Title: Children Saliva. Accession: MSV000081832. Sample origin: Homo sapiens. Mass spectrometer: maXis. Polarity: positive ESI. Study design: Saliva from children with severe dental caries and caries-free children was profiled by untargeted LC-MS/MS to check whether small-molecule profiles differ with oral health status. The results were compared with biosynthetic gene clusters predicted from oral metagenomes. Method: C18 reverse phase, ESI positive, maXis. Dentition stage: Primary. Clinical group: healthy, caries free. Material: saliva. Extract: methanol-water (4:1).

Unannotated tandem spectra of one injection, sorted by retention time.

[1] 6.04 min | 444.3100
399.2520 100
400.2530 21
299.1654 18
199.0770 8
400.3086 5
400.8562 4
101.0977 4
398.1501 4
390.3406 4
83.0858 4
383.1828 3
368.2018 3
442.2607 3
177.0863 3
380.8775 3
385.8338 3
237.0314 3
324.9218 3
411.7682 3
404.1955 2
401.2630 2
399.1939 2

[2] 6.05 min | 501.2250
501.2234 100
333.0408 47
335.0309 19
363.1909 17
101.0727 14
400.1619 13
385.2719 13
403.1730 13
319.0365 13
327.1809 12
224.9492 12
165.0776 11
384.8792 11
235.2094 11
189.0720 11
421.2709 11
163.0664 10
381.2879 10
479.1609 10
359.1563 10
254.1372 10
325.0609 10

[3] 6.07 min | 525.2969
177.0891 100
207.0976 85
283.1492 50
359.2100 27
360.2026 18
377.2127 12
351.1685 10
445.2327 10
509.6844 10
481.0594 9
358.1436 9
450.7879 9
422.6998 9
507.1519 8
283.2661 7
522.1441 7
486.0151 7
253.1360 7
329.1981 7
370.1662 7
521.2950 6
319.1689 6

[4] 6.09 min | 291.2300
291.2292 100
246.9160 11
249.1833 10
142.0160 10
199.0009 10
204.1118 6
158.9607 4

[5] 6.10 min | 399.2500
399.2467 100
299.1587 42
362.8177 39
357.1424 38
397.2464 33
143.0101 33
264.2564 31
100.0757 30
273.1895 29
165.0334 29
397.2852 28
379.2955 26
353.1967 26
195.1382 24
291.1302 23
363.3228 23
397.3318 22
125.0187 21
290.7971 21
278.1018 20
263.2479 19
318.8043 19

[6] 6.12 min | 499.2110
499.2112 100
331.0222 90
332.0273 19
187.0199 16
228.1225 11
268.0400 10
286.0531 10
399.2151 9
428.8854 7
455.2459 7
195.1425 7
351.1257 7
187.0580 7
172.0461 6
305.0743 6
425.7877 6
287.0565 6
333.0115 6
289.0530 6
413.8299 6
210.0171 6
497.2780 5

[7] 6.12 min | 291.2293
291.2265 100
272.9990 33
255.2075 26
99.9857 25
247.2232 25
289.2082 23
246.1379 17

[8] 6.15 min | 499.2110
499.2105 100
455.2552 23
371.1237 22
322.2433 21
340.2792 20
286.0524 20
480.3276 20
438.1002 19
446.2373 19
331.0259 18
244.0878 18
317.9734 17
342.1785 16
473.8660 15
323.3282 15
387.8953 15
227.1326 15
277.2084 15
454.2424 14
480.3798 13
368.1535 13
269.0492 11

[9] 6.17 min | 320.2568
320.2541 100
113.1345 20
222.8968 18
298.1209 18
298.0638 18
303.1848 18
241.1913 17
221.1533 16
220.9137 15
278.0395 15

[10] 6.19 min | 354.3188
354.3181 100
313.2854 74
313.1749 71
179.1064 60
141.0933 54
296.2881 52
324.3248 47
131.0862 46
286.8559 46
330.1906 46
332.1487 45
247.1671 43
283.1927 43
283.1372 42
307.2002 41
223.1347 39
308.1697 38
254.2920 35
337.1933 32
333.3173 27
225.0039 17
282.3270 17

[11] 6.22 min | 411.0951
411.0974 100
369.0881 40
125.1277 36
257.1151 35
351.2827 34
305.0403 34
227.1102 32
363.2341 32
336.2475 30
387.0731 30
369.9241 28
371.1629 28
390.1647 27
309.1262 26
225.0694 22
170.0045 22
162.1301 21
227.0433 21
257.1468 20
275.1969 20
284.0511 20
391.2268 18

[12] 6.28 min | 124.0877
124.0863 100
97.9305 17

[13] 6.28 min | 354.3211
113.0946 100
142.1356 86
163.1117 86
137.0572 79
333.3109 78
352.2195 77
155.1738 73
314.3044 72
333.8577 72
331.2691 70
313.7455 66
313.2968 65
331.3039 63
240.1851 62
297.1306 61
354.3207 60
315.2921 58
137.0975 57
179.1515 55
332.3083 32
333.3412 32
332.0570 26

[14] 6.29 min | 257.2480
257.2516 100
111.1158 57
187.0367 39
90.0187 39
155.1402 39
199.1090 37
176.9538 36
241.0862 33
150.9661 31
181.9720 30
205.0355 28
89.0595 26

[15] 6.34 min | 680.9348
207.0995 100
133.0886 99
177.1157 55
508.8172 50
329.0016 46
678.4615 46
165.0872 45
117.0898 44
678.5119 43
191.1094 38
521.2856 38
253.1402 38
359.2028 35
533.2163 35
655.3371 34
237.1107 34
163.1078 33
399.2500 33
313.0023 32
597.3445 32
377.2157 31
214.1222 31

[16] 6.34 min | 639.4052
133.0846 100
636.9077 85
637.4094 50
452.2263 45
177.1096 43
291.2281 40
121.0648 38
637.3715 36
283.1397 36
586.0145 34
636.3098 34
237.1104 33
337.1850 32
441.2404 32
249.2148 32
581.3210 30
579.2421 29
627.3289 29
272.0883 28
315.1688 28
385.2372 28
173.0115 28

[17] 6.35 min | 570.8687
560.3756 100
189.1653 58
507.3064 55
526.3176 53
532.2084 49
559.8702 49
332.1757 46
243.1369 45
496.8008 45
291.2314 43
320.1750 43
127.1520 40
165.0922 39
228.1263 34
493.2793 33
525.1167 33
385.2220 32
128.1504 32
370.8149 32
542.3394 31
254.1351 30
342.8863 30

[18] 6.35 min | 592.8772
584.3718 100
133.0821 77
590.4332 71
451.2373 70
87.0427 69
532.3287 68
203.1240 66
449.2347 62
181.0397 62
101.0731 60
395.2257 60
494.9642 57
367.1062 55
233.1508 55
590.3945 51
150.1012 50
508.1166 50
373.8689 47
209.1159 47
590.9247 47
377.2641 45
174.1420 44

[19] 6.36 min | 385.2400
385.2413 100
327.2699 8
82.9452 6
351.2992 6
328.1864 5
133.0962 5
238.9790 5
291.2787 4
359.2263 4
264.2110 4
145.0283 4
263.1938 4
365.2533 4
327.2267 3
324.3223 3

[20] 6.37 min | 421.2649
419.2799 100
123.1200 48
102.9884 39
318.9302 32
323.0463 28
146.9805 26
105.0022 23
382.1007 21
383.7132 21
120.9921 20
283.1470 20
419.7396 20
261.0557 19
379.2962 19
353.1948 19
163.0558 18
402.7617 18
286.8135 17
293.1268 17
263.2010 16
107.0160 16
285.2794 15

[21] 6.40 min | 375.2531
375.2521 100
315.1937 12
123.0138 11
189.0600 7
315.1521 7
339.2597 6
141.0121 5
160.9870 4
359.3004 4
277.2293 4
356.3244 3
135.9229 2

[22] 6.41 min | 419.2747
419.2792 100
341.8312 9
379.1449 7
293.1377 7
362.2125 7
211.2053 7
304.2371 7
322.1718 7
395.2029 6
82.9655 6
118.0875 6
174.9721 5
395.7587 5
269.1163 4
257.2138 3
302.1763 2
175.0937 1

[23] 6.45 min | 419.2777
419.2763 100
341.2573 20
184.0779 9
307.2230 8
355.2145 7
313.2057 6
334.9488 6
241.1131 5
123.1186 5
392.6743 4
194.0752 4
319.2881 4
417.3453 4
357.1971 4
394.1664 2

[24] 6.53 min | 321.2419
321.2377 100
169.0003 11
120.9750 9
319.2438 8
303.2461 8
163.1080 7
297.1505 7
219.1226 6
285.2271 6
112.0915 5
301.2459 4

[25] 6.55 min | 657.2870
454.2417 100
286.0526 43
455.2465 17
268.0441 15
655.3248 4
270.0572 4
212.0140 4
339.1603 4
177.0907 4
456.2166 3
187.0175 3
454.1681 3
362.2731 3
287.0882 3
175.0551 3
653.9064 2
342.2545 2
457.2538 2
288.0555 2
469.3083 2
118.0891 2

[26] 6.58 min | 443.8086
89.0599 100
435.2863 35
177.1148 32
435.8028 25
254.1445 25
111.1455 24
344.1887 24
169.1927 23
269.9784 22
341.2688 22
221.1335 22
363.1128 22
380.1480 21
442.2135 21
351.1948 21
289.1751 21
301.2666 20
108.0750 19
109.0386 19
338.2280 19
213.2172 19
209.9686 18

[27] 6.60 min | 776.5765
776.5700 100
399.2155 81
400.2202 79
313.1829 21
213.2220 19
693.9918 18
401.2115 17
371.2289 15
688.9427 14
176.9800 11
207.0959 11
291.2270 11
315.1700 11
449.3192 11
417.0906 10
735.5475 10
415.2010 10
478.3767 10
177.1142 10
482.2275 10
473.1058 9
607.6105 9

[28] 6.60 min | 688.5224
688.5188 100
671.4951 10
321.2331 7
133.0747 7
605.3359 6
494.1849 5
177.1188 5
652.4169 5
214.0283 5
337.2143 5
520.1779 5
442.3259 5
670.4562 5
512.0198 4
164.9200 4
397.1845 4
257.2484 4
672.4849 4
427.2405 4
459.1349 4
407.3270 4
649.7343 4

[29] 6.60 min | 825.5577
825.5552 100
253.1149 11
442.2430 10
725.7876 10
686.0646 10
823.5460 9
690.7903 9
787.3539 9
184.0672 9
822.5945 9
408.0331 8
650.4423 8
471.8053 8
353.1973 8
744.3240 8
451.1460 8
263.2006 8
504.1670 8
823.6509 8
605.9601 7
806.3034 7
343.2211 7

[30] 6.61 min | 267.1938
267.1947 100
97.0032 33
245.0687 9
208.0955 9
205.1960 7
227.2016 6
109.1056 6
227.0902 6
249.2196 5
215.1750 4
202.9909 4
113.9627 4

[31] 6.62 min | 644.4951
644.4961 100
342.2074 27
177.0883 24
80.9478 19
343.2126 18
359.2122 16
435.2073 16
329.1653 15
458.0668 14
622.0156 13
236.0324 13
616.5190 12
426.2289 12
627.4655 11
377.2099 11
399.2276 11
448.1958 11
578.8344 11
393.2508 10
341.2234 10
540.0208 10
465.1685 9

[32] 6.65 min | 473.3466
473.3450 100
191.1445 12
191.0437 10
311.2813 8
406.2024 8
471.3820 8
311.2573 7
165.0858 7
179.9245 6
213.0976 6
387.2210 6
471.2867 6
139.0808 6
240.0464 5
260.9415 5
180.8975 5
453.2600 5
451.1717 5
343.2132 4
202.8050 4
337.2142 4
354.2341 4

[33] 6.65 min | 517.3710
517.3768 100
272.8019 13
491.9450 9
479.1873 8
299.0549 8
361.1967 8
177.0903 7
459.4569 7
270.1093 7
314.2438 6
441.1725 6
482.9384 6
291.2264 6
302.2745 5
260.0751 5
514.4346 5
395.1722 5
423.2062 4
268.0078 4
343.2870 2

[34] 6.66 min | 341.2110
341.2155 100
281.2049 44
314.9099 13
98.9857 13
266.2033 12
94.0607 11
281.1668 11
325.9551 10
97.1016 10
291.0827 9
254.2096 9
325.2528 8
209.0150 7
125.1287 6
171.1070 6
313.1837 6
339.2149 2

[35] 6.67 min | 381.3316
381.3272 100
343.2289 15
147.0115 11
217.0444 10
120.0501 9
107.0838 8
322.2511 8
341.2454 8
100.0822 8
319.2490 8
301.0394 7
367.2399 7
95.0331 7
253.1367 7
127.0331 7
170.9797 6
255.2137 5
351.2605 5
320.2212 5
379.2549 5
340.2297 5
251.0586 5

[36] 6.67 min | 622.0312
622.0251 100
619.3067 11
620.2941 9
501.7933 7
321.2425 7
411.9882 6
377.2361 6
540.0051 6
362.1716 6
477.9972 5
177.0888 5
247.9295 5
223.1298 5
367.2199 5
368.0681 5
311.9836 5
418.3992 5
365.2721 4
333.1376 4
475.9977 4
364.7420 4
619.2648 4

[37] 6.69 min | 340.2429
281.2128 100
282.2138 90
181.1948 29
281.2497 27
338.2349 23
144.0960 20
282.2411 20
249.1830 18
97.1003 18
83.0194 16
245.2217 16
313.1481 8

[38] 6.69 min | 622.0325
622.0267 100
619.3066 29
573.3629 17
455.9885 14
267.9412 10
619.1680 9
393.9663 9
306.2308 8
611.3892 8
616.3032 8
223.9342 8
616.4056 8
620.3118 8
379.1584 7
337.2131 7
338.2311 7
364.2344 7
413.2704 7
429.1719 7
540.0042 7
512.0670 7
163.0314 7

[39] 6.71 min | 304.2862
135.0145 100
285.1153 80
282.1299 77
195.1001 68
289.2721 50
177.1613 46
258.8588 41

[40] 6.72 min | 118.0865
118.0860 100
117.9576 26
117.0668 11

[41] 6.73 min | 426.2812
426.2794 100
258.0908 15
114.0904 9
324.3255 8
167.0560 7
98.9718 6
343.1841 6
403.3429 5
138.0650 5
369.2380 5
419.9788 4
424.2680 4
328.8816 4
255.7987 4
387.2648 4
195.0780 4
387.1940 4
107.0313 3
156.0338 3
419.4077 2
241.8242 2
107.0693 2

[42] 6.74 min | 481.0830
479.2310 100
215.0909 53
328.7597 45
479.2948 37
275.0893 36
460.1706 35
139.0530 31
479.1940 31
143.0534 29
364.9825 28
197.0788 28
248.1371 28
260.8577 28
423.0128 27
344.0058 27
373.8719 26
342.9977 25
457.2130 25
449.1783 25
355.0919 24
405.2191 24
425.0193 23

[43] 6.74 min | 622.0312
622.0339 100
343.1928 73
344.1935 20
477.9821 10
301.1416 10
319.2170 9
213.0726 8
444.1119 8
303.2324 8
204.9759 8
302.2453 8
415.9830 8
604.2896 7
579.1240 7
137.1242 6
602.0490 6
345.1867 6
228.0786 6
280.8206 6
307.2297 6
361.2388 6
451.1059 6

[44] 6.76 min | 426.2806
426.2823 100
258.0874 18
114.1049 12
84.0828 11
353.2985 9
271.1514 9
128.0552 9
222.0309 8
404.2781 8
227.9913 8
403.1950 8
297.2014 8
344.8144 8
252.1489 8
355.2035 8
120.0816 7
343.2077 7
343.1926 7
405.2021 7
179.0706 7
416.2573 6
407.2942 5

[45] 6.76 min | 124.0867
124.0865 100
116.9687 19

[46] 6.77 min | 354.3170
354.3208 100
331.2993 75
313.2923 54
332.3015 22
314.3035 22
133.1248 18
101.0432 17
97.0454 17
267.1602 17
99.0624 14
221.0399 14
201.0482 14
226.0130 13
184.8947 13
276.0834 12
209.1885 12
332.2135 11
184.9353 10
95.0861 10
319.2490 9
313.8287 7
330.2925 7

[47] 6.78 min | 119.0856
119.0856 100
78.9866 7

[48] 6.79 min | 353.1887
353.1891 100
331.3103 40
221.1903 15
186.0862 15
306.2327 14
97.0516 14
207.0802 13
271.2528 13
151.1497 12
193.2002 12
99.0806 12
332.2317 11
116.0544 11
263.2716 11
334.2355 11
313.2219 10
313.1602 10
338.1497 10
247.1666 10
269.2291 9
312.1688 9
315.1704 8

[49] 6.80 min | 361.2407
175.0461 100
174.0194 79
192.0347 70
103.0225 41
120.0136 37
125.1276 35
117.0376 33
318.1433 31
273.2253 27
193.0774 23
219.1365 23
173.9924 22
315.1341 22
319.2575 22
176.0480 20
193.0496 20
175.0136 19
315.1817 17
321.1646 17
298.8510 15
343.2738 14
329.2018 13

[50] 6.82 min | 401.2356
399.2189 100
383.3107 35
378.9686 33
95.0383 31
341.2430 31
85.1114 31
175.0375 29
296.2817 28
302.2544 27
312.3045 27
136.0879 25
321.2732 24
327.2919 23
317.2008 22
235.0643 21
319.2086 20
330.1636 17
217.0778 17
158.9997 16
323.0157 15
398.1265 11
399.3010 10

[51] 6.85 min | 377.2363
119.0175 100
191.0363 80
120.9940 51
139.0063 37
307.1933 29
209.0514 18
102.9852 17
121.0139 15
308.2015 10
349.3175 6
377.2311 6
123.1234 5
167.0460 5
301.2625 5
375.3002 5
120.0173 5
208.0942 4
215.1845 4
210.0536 4
140.0112 4
177.1319 4
99.1154 4

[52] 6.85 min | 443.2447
443.2431 100
221.1179 12
255.1182 11
385.2062 11
97.0924 8
271.0176 8
119.0850 7
288.1538 6
254.1784 6
441.2776 6
387.2067 6
425.1343 5
440.3890 5
440.0316 4
355.7509 4
222.0070 3
251.7141 2

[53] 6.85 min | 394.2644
307.1934 100
191.0368 82
119.0141 78
139.0044 56
102.9844 55
377.2301 47
120.9946 32
308.1904 25
209.0483 24
176.9549 21
103.9840 19
135.0087 19
378.2387 19
392.3061 17
331.1877 17
269.0638 15
122.9901 14
353.1864 13
209.0106 13
209.0705 13
274.0997 11
377.4207 11

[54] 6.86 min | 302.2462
302.2427 100
243.0976 15
280.9960 11
87.0413 11
188.1143 8

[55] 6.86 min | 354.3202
331.3007 100
142.0104 60
203.1438 59
135.0830 58
246.9935 56
352.3227 55
255.2155 55
75.0253 53
96.0152 49
101.0369 47
131.1115 47
173.0565 46
211.1520 46
313.2729 43
339.2905 43
191.1800 41
263.1971 40
295.2817 38
281.2684 35
331.2419 33
113.0715 33
352.3669 23

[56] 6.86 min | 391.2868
120.9954 100
289.1902 52
373.2773 31
378.1617 25
119.0140 21
310.6830 20
299.1861 19
282.0564 18
102.9830 18
283.1442 18
359.2082 18
187.0425 16
373.4106 16
377.2102 15
205.0904 14
83.0805 14
133.0659 14
191.0654 13
362.2314 13
161.1350 12
209.0408 12
373.2206 12

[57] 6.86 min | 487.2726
487.2667 100
179.1090 41
485.1229 30
191.1777 21
279.1673 19
189.1337 16
233.1036 15
397.2501 15
329.2432 14
284.0995 14
223.0040 13
302.2455 12
111.1319 11
308.1205 10
319.0829 10
379.2830 10
485.1822 10
443.9919 8
180.1301 6
147.1305 5

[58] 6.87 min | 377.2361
120.9951 100
191.0355 97
119.0163 94
139.0061 53
102.9858 46
307.1949 41
211.0413 16
107.0821 14
117.0903 13
192.0396 13
284.9981 13
194.8999 10
193.0371 10
120.0179 9
311.2692 9
209.0457 8
375.2499 8
202.7987 7
361.3609 6
340.2848 5
311.1963 5
123.0730 5

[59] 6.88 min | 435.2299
182.9335 100
389.2628 81
353.1262 71
433.1640 62
377.2414 56
155.0960 51
389.1318 50
192.1036 45
175.1122 44
192.0460 42
127.0737 41
223.0548 39
373.2751 38
433.2785 37
391.2859 37
429.1863 32
173.0877 30
419.1374 30
200.9409 29
297.2042 28
370.2632 24
276.8346 21

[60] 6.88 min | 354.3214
331.2997 100
354.3241 93
151.1458 33
336.3000 28
332.3067 27
313.2933 27
267.1676 26
156.1373 25
113.1327 24
352.3752 23
295.9000 21
297.1991 19
139.0719 18
301.2665 18
251.1783 17
201.0826 16
317.2520 15
337.2696 15
299.2508 15
244.1074 15
263.1911 14
337.3210 14

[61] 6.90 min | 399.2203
399.2204 100
397.2537 23
335.2966 18
299.1602 17
296.1770 16
357.1916 14
286.1748 14
364.3683 12
363.2982 12
144.0791 11
389.3009 11
383.3016 11
379.2280 10
383.2504 10
167.1136 10
207.1769 9
357.2216 8
359.1587 7
259.2133 7
364.2337 7
286.2023 4
180.0793 2

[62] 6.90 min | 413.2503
202.0526 100
411.2516 61
227.0468 51
368.2234 48
173.0481 45
384.2363 45
245.0598 41
101.0598 37
247.0628 37
386.2397 36
371.1407 34
301.1353 33
244.0404 33
321.2747 32
371.2087 31
145.0050 29
135.1111 27
225.0320 27
115.0730 26
171.0278 26
225.0153 25
396.2881 25

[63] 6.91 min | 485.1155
485.1099 100
369.2144 50
455.3290 38
469.3495 31
123.1199 27
229.2122 26
438.2851 25
245.0807 21
262.2441 21
289.1581 21
248.9888 20
226.0750 19
386.1991 19
172.0173 17
241.1528 17
379.2950 17
196.9920 16
226.0987 16
271.1439 15
127.1112 15
445.3234 14
451.0885 14
